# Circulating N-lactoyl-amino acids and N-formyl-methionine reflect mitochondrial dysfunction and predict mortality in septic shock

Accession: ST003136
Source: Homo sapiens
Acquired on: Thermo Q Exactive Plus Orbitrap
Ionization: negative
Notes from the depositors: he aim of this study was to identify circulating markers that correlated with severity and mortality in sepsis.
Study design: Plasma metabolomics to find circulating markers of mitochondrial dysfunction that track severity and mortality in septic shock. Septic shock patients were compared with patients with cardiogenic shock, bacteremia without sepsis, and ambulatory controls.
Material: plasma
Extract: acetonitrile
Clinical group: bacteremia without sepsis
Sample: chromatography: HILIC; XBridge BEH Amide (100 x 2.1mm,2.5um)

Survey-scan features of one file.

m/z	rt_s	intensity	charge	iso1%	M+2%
172.882	892	2.3e4	-	-	-
478.869	892	2.3e4	-	-	-
422.149	892	2.2e4	-	-	-
292.892	893	3.4e5	-	-	-
288.909	893	1.4e5	-	-	-
248.987	893	1.0e5	-	-	-
293.891	893	6.9e4	-	-	-
276.943	893	6.8e4	-	-	-
414.876	893	4.0e4	-	-	-
316.927	893	3.3e4	-	-	-
268.901	893	2.8e4	-	-	-
335.938	893	2.3e4	-	-	-
172.951	894	6.0e4	-	-	-
257.960	894	3.5e4	-	-	-
418.902	897	1.4e5	-	-	-
338.895	897	6.5e4	-	-	-
172.952	898	6.5e4	-	-	-
196.984	898	4.2e4	-	-	-
434.875	898	2.9e4	-	-	-
283.012	898	2.4e4	-	-	-
270.969	898	2.2e4	-	-	-
440.885	899	4.4e4	-	-	-
122.025	906	6.7e4	-	-	-
292.917	906	2.3e4	-	-	-
74.025	912	7.3e4	-	-	-
